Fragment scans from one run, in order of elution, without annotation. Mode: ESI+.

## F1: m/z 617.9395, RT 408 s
166.087|2786
174.050|4304
177.113|4050
188.098|10000
221.142|3418
260.159|4304
276.169|3037
287.178|4431
291.122|2659
297.343|2659
323.951|3164
331.184|3164
333.194|4177
375.198|3164
427.301|3545
429.782|2659
497.382|3291
544.283|3923
559.994|2913
573.407|2913
574.506|3291
615.405|3291

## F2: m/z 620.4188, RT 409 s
109.085|233
133.079|396
159.102|226
173.069|240
204.017|177
210.107|269
222.157|226
242.031|184
333.194|226
337.091|198
362.285|184
377.193|276
378.216|297
404.273|184
515.338|170
551.301|219
569.217|240
576.356|191
579.328|191
579.506|163
614.329|198
620.410|10000

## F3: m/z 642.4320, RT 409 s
89.043|294
144.064|347
159.065|222
166.087|614
200.103|222
221.132|302
222.138|222
286.183|507
288.182|383
289.177|213
309.108|231
311.290|285
313.347|213
377.200|302
378.204|222
391.193|240
413.281|294
419.211|222
456.331|267
570.364|302
640.580|454
642.427|10000

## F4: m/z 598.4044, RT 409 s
89.047|602
102.058|258
144.072|250
146.091|404
186.083|250
188.089|293
211.088|258
260.169|224
265.169|224
274.181|284
287.166|250
289.167|275
290.165|215
314.216|284
423.345|241
487.298|353
546.396|232
559.405|284
592.132|250
595.378|267
596.292|3013
598.400|10000

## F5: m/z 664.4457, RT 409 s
105.061|1207
109.092|1245
245.135|1472
260.166|1434
311.303|1434
327.079|1207
332.217|1510
362.309|1283
376.310|1622
383.136|1510
396.290|1094
421.249|1472
435.190|1094
439.201|2869
495.270|10000
496.262|1245
551.327|2302
552.321|1962
607.393|1774
608.394|1170
620.903|1132
664.442|8867

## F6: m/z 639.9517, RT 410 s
89.047|3438
144.072|10000
166.087|7188
188.097|5938
259.162|3594
260.169|5625
262.952|4062
286.226|4844
306.725|5000
314.216|3906
331.173|4531
333.194|4688
334.184|3594
341.223|3594
343.263|2969
359.343|3750
377.225|6250
415.292|4062
417.659|5312
419.217|2812
464.262|2969
611.300|2969

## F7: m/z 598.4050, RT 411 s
134.992|271
144.072|379
177.106|442
219.893|280
274.129|199
287.155|208
311.297|271
333.171|172
456.287|244
466.257|181
509.266|280
513.402|244
569.324|262
595.765|126
596.290|1255
598.399|10000

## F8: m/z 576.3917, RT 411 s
89.047|482
107.963|389
116.003|536
188.098|268
291.111|268
292.124|308
318.969|349
347.184|295
348.194|375
355.067|443
368.157|362
383.217|255
403.223|349
414.150|322
435.244|416
529.368|295
537.318|282
543.277|322
569.294|268
573.412|523
576.385|10000

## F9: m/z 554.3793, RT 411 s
73.015|667
86.094|568
229.186|519
278.218|593
515.354|741
529.368|593
551.348|618
551.634|642
554.380|10000

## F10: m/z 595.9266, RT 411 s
85.086|7693
89.049|10000
133.081|7437
177.108|6413
178.108|7693
210.108|5642
221.133|8464
244.118|6669
312.308|8205
375.186|7181
425.368|5898
437.241|5130
455.324|6925
465.266|5386
481.253|4874
497.279|6157
501.342|5130
557.553|6413

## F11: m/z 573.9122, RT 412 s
116.007|8184
177.108|7271
184.972|8184
253.063|6968
267.270|7881
268.094|6968
282.733|8184
297.091|8789
375.186|6968
427.236|10000
445.195|5151
509.280|7271
517.947|8789

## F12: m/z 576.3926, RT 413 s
116.010|161
144.050|122
161.122|97
205.149|146
217.133|97
237.070|151
324.343|112
331.197|107
333.202|97
347.185|117
377.223|117
378.218|117
401.320|136
403.237|131
480.276|161
481.255|112
485.964|146
501.344|166
537.304|102
559.393|102
573.407|102
576.389|10000

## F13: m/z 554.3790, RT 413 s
85.085|253
90.049|262
125.122|332
131.059|323
144.073|323
166.079|305
224.101|209
244.129|375
299.216|166
414.489|227
421.232|201
424.344|288
431.305|209
454.388|253
455.326|262
511.398|271
545.788|236
550.648|209
551.958|122
552.399|271
552.539|192
554.377|10000

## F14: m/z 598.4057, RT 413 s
144.073|708
177.108|620
219.157|464
274.119|752
312.108|531
373.091|420
391.207|487
441.210|553
457.341|487
485.360|686
497.270|509
508.290|575
554.384|553
579.561|952
596.290|840
598.400|10000

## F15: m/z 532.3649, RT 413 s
85.086|537
104.990|426
133.074|593
144.065|611
146.084|593
348.136|370
367.290|611
513.403|278
529.383|852
530.411|352
532.363|10000

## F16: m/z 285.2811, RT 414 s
96.075|836
146.054|3076
158.174|1171
159.065|803
160.069|836
175.057|2642
184.080|903
186.051|10000
187.056|1639
188.069|1772
200.068|1405
202.083|769
269.087|769

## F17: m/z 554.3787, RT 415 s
165.111|239
177.117|239
201.106|212
230.114|186
260.156|248
275.111|204
286.174|381
288.194|292
313.156|186
323.184|248
377.212|212
421.211|257
445.289|248
511.153|195
525.300|310
551.628|443
552.434|230
552.622|266
554.371|10000

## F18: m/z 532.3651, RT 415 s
144.072|463
173.076|344
177.115|534
201.160|285
223.119|475
228.165|249
231.140|273
244.139|261
261.127|320
274.162|356
283.237|320
287.177|380
311.253|249
330.107|249
347.161|475
362.080|308
377.189|273
403.326|297
479.229|297
525.285|617
530.322|320
532.365|10000

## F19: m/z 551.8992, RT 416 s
137.074|6502
177.105|6752
247.126|5250
296.322|7002
298.367|4502
358.270|5501
424.309|4252
457.327|5000
501.315|5751
502.400|5250
505.419|7253
508.749|7002
510.389|5501
532.409|5000
548.904|9005
549.312|10000
549.606|4750

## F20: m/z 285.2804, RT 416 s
96.044|713
103.059|562
119.065|605
130.061|540
133.044|648
146.051|1166
147.061|713
158.054|1166
174.051|972
175.061|2462
184.070|670
186.051|10000
187.056|1210
188.069|626
189.078|626
198.080|475
200.074|648

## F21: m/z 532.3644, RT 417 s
107.071|539
177.100|466
190.044|509
201.160|393
227.126|276
259.173|306
260.139|320
270.207|291
331.197|320
339.296|393
419.225|276
479.298|335
487.412|306
514.386|524
525.285|699
530.275|378
530.407|451
532.358|10000

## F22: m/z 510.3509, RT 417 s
85.086|8331
175.086|6669
243.124|5714
256.145|5237
276.159|4763
286.174|8331
301.137|7383
387.885|10000
445.800|5477
465.267|8097
492.152|9526
507.353|4049

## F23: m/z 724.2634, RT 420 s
495.260|445
496.271|226
607.401|286
608.387|219
668.212|229
683.229|2424
684.232|1044
685.231|1260
685.435|10000
686.214|258
686.438|3352

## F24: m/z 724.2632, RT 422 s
279.106|202
333.033|265
415.109|338
495.269|287
551.326|233
607.389|322
667.213|287
669.213|208
683.231|2307
684.237|555
685.233|928
685.438|10000
686.442|3096
703.451|259

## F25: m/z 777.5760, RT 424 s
109.072|315
115.085|304
143.003|271
260.169|434
342.320|282
362.080|217
383.129|347
438.375|217
443.340|282
444.316|770
444.824|347
445.302|228
495.253|217
551.370|206
601.726|282
607.375|358
608.397|228
685.441|228
774.716|206
777.571|10000

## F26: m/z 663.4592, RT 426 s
147.112|333
251.058|333
307.100|252
327.076|969
363.168|356
383.142|3022
384.144|780
439.203|4741
440.208|2122
482.024|201
495.269|10000
496.268|2357
497.270|390
551.326|6567
552.337|2064
553.325|390
607.396|2024
608.394|1416

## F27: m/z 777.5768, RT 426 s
113.076|378
177.091|269
204.109|232
217.095|427
261.168|439
287.188|317
444.792|464
495.287|378
551.343|256
574.508|269
600.258|513
607.398|195
658.055|391
708.479|269
777.575|10000

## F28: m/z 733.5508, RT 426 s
288.194|125
289.201|178
335.877|316
482.290|125
688.508|132
733.547|10000

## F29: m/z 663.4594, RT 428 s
251.043|287
291.797|209
307.112|276
327.083|564
383.139|2920
384.144|631
385.160|248
439.203|5361
440.210|1183
441.209|496
495.267|10000
496.269|2717
551.330|6621
552.331|2644
553.330|586
555.335|226
607.390|2605
608.393|970
643.501|310
661.458|304
663.459|784

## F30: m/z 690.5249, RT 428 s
288.182|421
472.318|824
674.920|441
685.407|575
686.437|6436
687.441|4714
688.091|345
688.448|3582
688.978|307
690.520|10000

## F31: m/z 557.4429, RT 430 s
99.066|244
274.128|132
300.196|191
356.087|158
407.354|139
481.685|178
500.427|185
522.306|158
549.648|139
554.431|158
554.770|145
557.436|10000

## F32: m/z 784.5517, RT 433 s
122.087|10000
123.091|1627
124.079|778
125.100|380
215.116|452
251.240|452
269.127|506
272.200|380
427.353|561
495.261|1085
496.258|814
551.317|253
552.326|488
607.388|434
609.409|344
663.429|307
781.458|380

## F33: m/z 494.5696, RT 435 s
175.060|555
205.184|533
270.310|822
298.354|578
365.275|489
451.306|578
452.376|511
453.298|667
455.404|578
492.415|533
494.564|10000

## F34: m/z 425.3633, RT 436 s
138.076|403
200.193|436
254.077|369
261.971|319
323.194|436
338.227|486
340.211|386
377.249|436
391.257|1241
392.277|319
407.285|1124
408.312|990
422.427|403
423.322|10000

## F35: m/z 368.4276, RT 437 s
284.293|10000
285.293|8274
322.312|8617

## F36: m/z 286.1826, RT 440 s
133.044|667
146.059|864
147.064|2272
159.065|2173
162.048|1037
172.071|518
175.056|3186
184.072|543
186.052|7310
187.050|1803
188.067|1605
200.066|988
202.096|420
203.090|494
226.118|741
241.169|642
284.156|642
284.303|518
286.179|10000

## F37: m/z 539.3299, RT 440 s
164.007|402
261.167|462
281.234|422
286.185|623
287.174|703
288.193|502
353.255|381
364.156|643
441.210|1887
442.223|522
469.317|442
497.279|10000
497.573|281
498.290|1968
499.279|1044
500.272|462
522.395|381
536.460|381
536.608|482
537.403|381
539.324|1064

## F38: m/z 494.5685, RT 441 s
145.030|890
172.113|961
186.049|854
242.291|854
260.162|890
261.178|925
270.311|1494
271.328|854
298.333|783
300.992|712
324.078|712
449.332|1139
451.294|783
453.354|463
473.316|1139
476.455|783
492.285|961
494.567|10000

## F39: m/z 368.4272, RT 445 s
223.214|746
275.228|682
284.291|1980
353.269|649
368.425|10000

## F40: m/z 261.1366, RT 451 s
147.061|3389
157.045|1639
171.061|2186
175.056|10000
176.067|2950
186.049|1475
188.067|5300
189.069|1147
248.138|1312
258.137|1475

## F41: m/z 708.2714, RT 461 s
315.049|839
317.043|598
321.160|654
333.050|654
383.090|1180
415.105|455
434.122|484
450.768|455
461.081|697
589.293|469
611.184|484
635.169|654
651.206|2446
653.218|981
667.240|10000
668.245|2673
669.235|4182
670.240|1180
671.212|512
685.247|540
687.236|726
708.267|626

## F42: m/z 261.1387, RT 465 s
91.044|1924
103.039|1711
130.054|1978
133.044|1550
144.080|1657
146.053|2406
147.062|3208
151.025|2031
158.054|1924
175.059|10000
176.065|4812
186.084|1871
188.064|7376
189.067|1711
200.112|1283
210.006|1229
214.174|1711

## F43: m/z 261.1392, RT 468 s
65.996|1462
146.056|2380
147.064|918
162.046|816
172.071|1122
175.056|10000
176.064|2821
186.089|816
188.067|1394
191.179|782
245.126|986

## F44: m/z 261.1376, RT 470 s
107.957|2221
116.038|1503
145.054|1503
146.054|4052
147.060|2418
151.026|2221
159.066|1111
160.064|2352
162.062|1700
175.058|10000
176.058|1634
186.093|1307
188.068|4773
189.088|1700
207.098|3921

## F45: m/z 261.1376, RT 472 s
146.054|2364
147.061|3774
159.066|1137
175.056|10000
176.058|1819
188.066|2456
190.089|1182
207.098|864
246.126|1319

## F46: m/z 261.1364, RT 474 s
147.068|1687
159.066|1312
174.051|1312
175.057|10000
176.061|3187
177.058|1999
187.060|2124
188.061|1749
207.093|1312
258.149|1250
259.143|1625

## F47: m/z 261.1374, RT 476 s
124.958|1494
146.053|5918
147.057|1379
162.045|2471
174.037|1897
175.057|10000
188.080|1609
189.069|1437
207.097|1667
244.168|1322

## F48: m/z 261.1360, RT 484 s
146.051|1568
147.061|1520
175.060|10000
176.058|3136
186.063|1324
187.059|931
188.071|1275
191.091|1079
200.112|980
245.135|980
258.833|637
259.142|931

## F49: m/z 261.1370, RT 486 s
93.044|1435
146.045|1343
147.056|1990
151.025|1111
158.054|1481
159.065|1990
162.054|3704
163.053|1296
175.059|10000
176.060|1574
188.067|2130
200.067|880
259.191|972

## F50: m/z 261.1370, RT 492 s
146.055|5833
147.056|2962
159.057|3334
162.053|2221
170.062|2315
175.057|10000
176.055|1481
187.050|1760
189.078|3982
258.147|2592

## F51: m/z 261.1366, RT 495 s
104.031|1464
146.056|1416
147.070|1416
159.065|4391
172.071|1707
175.059|10000
176.039|1902
188.066|1122
189.069|2976
207.124|1367
242.140|1513

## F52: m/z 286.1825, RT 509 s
93.044|881
104.032|912
146.057|2432
147.060|973
159.065|821
174.056|729
175.057|3892
176.056|881
184.072|1550
186.050|9482
187.055|790
188.067|2493
189.078|942
198.089|881
200.063|881
214.081|577
216.091|881
284.322|2279
286.181|10000

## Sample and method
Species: Pseudomonas aeruginosa
MS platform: microTOF LC
Sample: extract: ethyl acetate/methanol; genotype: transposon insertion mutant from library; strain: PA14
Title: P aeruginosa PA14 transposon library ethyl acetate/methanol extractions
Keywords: proteomics
